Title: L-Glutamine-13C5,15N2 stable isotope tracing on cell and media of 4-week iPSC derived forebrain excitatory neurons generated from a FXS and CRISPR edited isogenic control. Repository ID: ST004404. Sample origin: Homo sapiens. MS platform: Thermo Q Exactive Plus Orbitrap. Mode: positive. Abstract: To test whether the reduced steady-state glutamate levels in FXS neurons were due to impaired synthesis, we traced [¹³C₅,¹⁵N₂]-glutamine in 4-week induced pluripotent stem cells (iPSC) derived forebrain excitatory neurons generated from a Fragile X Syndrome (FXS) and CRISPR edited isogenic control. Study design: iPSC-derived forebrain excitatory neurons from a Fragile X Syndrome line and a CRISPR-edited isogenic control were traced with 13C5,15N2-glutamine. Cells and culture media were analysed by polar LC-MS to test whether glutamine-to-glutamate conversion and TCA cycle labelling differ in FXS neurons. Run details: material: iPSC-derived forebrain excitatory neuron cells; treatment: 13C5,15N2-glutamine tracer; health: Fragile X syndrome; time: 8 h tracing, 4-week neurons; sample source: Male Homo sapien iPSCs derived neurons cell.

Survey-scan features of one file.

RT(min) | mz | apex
0.24 | 123.055 | 1.7e6
0.24 | 136.062 | 1.5e6
0.31 | 88.076 | 3.8e6
0.36 | 114.092 | 1.1e6
0.39 | 131.118 | 2.2e6
0.39 | 136.062 | 1.6e6
0.41 | 171.113 | 1.9e6
0.41 | 123.055 | 1.8e6
0.46 | 97.076 | 1.2e6
0.53 | 147.113 | 1.8e6
0.53 | 98.072 | 1.4e6
0.58 | 171.113 | 1.8e6
0.60 | 88.076 | 3.7e6
0.65 | 136.062 | 1.5e6
0.65 | 97.076 | 1.4e6
0.72 | 131.118 | 2.8e6
0.84 | 131.118 | 2.9e6
0.96 | 114.092 | 1.1e6
1.01 | 136.062 | 1.6e6
1.06 | 237.196 | 1.0e6
1.13 | 114.092 | 1.1e6
1.16 | 131.118 | 3.8e6
1.16 | 136.062 | 1.6e6
1.32 | 131.118 | 4.6e6
1.32 | 83.061 | 1.3e6
1.37 | 88.076 | 4.0e6
1.37 | 97.076 | 2.7e6
1.37 | 98.072 | 2.6e6
1.37 | 136.062 | 1.7e6
1.37 | 122.072 | 1.3e6
1.37 | 74.061 | 1.2e6
1.40 | 123.056 | 1.8e6
1.40 | 114.092 | 1.1e6
1.49 | 171.113 | 2.0e6
1.49 | 114.067 | 1.2e6
1.52 | 83.061 | 1.4e6
1.52 | 110.072 | 1.2e6
1.68 | 116.144 | 1.4e6
1.68 | 124.087 | 1.1e6
1.75 | 73.077 | 4.0e6
1.83 | 116.144 | 1.9e6
1.95 | 131.118 | 5.5e6
1.95 | 97.076 | 3.7e6
1.95 | 98.072 | 3.1e6
1.95 | 112.087 | 2.3e6
1.95 | 127.087 | 2.1e6
1.95 | 83.061 | 1.7e6
1.95 | 110.072 | 1.5e6
1.95 | 124.087 | 1.5e6
1.95 | 113.071 | 1.1e6
2.02 | 393.286 | 2.1e6
2.02 | 376.259 | 1.1e6
2.06 | 387.180 | 2.1e7
2.06 | 404.207 | 9.4e6
2.06 | 432.238 | 5.1e6
2.06 | 105.070 | 2.6e6
2.06 | 127.087 | 1.6e6
2.06 | 267.123 | 1.4e6
2.11 | 367.132 | 6.1e7
2.14 | 470.144 | 5.8e6
2.14 | 130.159 | 2.2e6
2.14 | 389.114 | 1.5e6
2.16 | 206.104 | 1.7e6
2.18 | 116.071 | 1.8e6
2.21 | 352.132 | 3.3e6
2.23 | 160.043 | 9.5e7
2.23 | 335.106 | 8.6e7
2.23 | 176.071 | 5.4e7
2.23 | 357.088 | 2.8e7
2.23 | 380.164 | 2.2e7
2.23 | 114.038 | 8.8e6
2.23 | 373.062 | 4.0e6
2.23 | 691.187 | 2.6e6
2.23 | 307.111 | 1.5e6
2.23 | 398.114 | 1.4e6
2.30 | 309.127 | 2.5e6
2.30 | 130.159 | 2.1e6
2.33 | 226.180 | 1.7e6
2.37 | 156.138 | 1.8e6
2.37 | 388.254 | 1.6e6
2.40 | 344.228 | 2.2e6
2.44 | 465.217 | 3.9e6
2.44 | 300.202 | 3.1e6
2.44 | 283.175 | 2.4e6
2.47 | 302.196 | 7.9e6
2.47 | 239.149 | 4.9e6
2.47 | 192.160 | 4.1e6
2.47 | 114.092 | 2.4e6
2.47 | 466.201 | 1.7e6
2.47 | 456.180 | 1.6e6
2.47 | 528.180 | 1.3e6
2.49 | 515.170 | 2.8e7
2.49 | 573.205 | 2.1e7
2.49 | 354.145 | 3.9e6
2.49 | 595.187 | 2.5e6
2.49 | 116.071 | 1.9e6
2.49 | 353.117 | 1.9e6
2.52 | 537.152 | 6.4e6
2.52 | 171.113 | 3.2e6
2.52 | 195.123 | 1.4e6
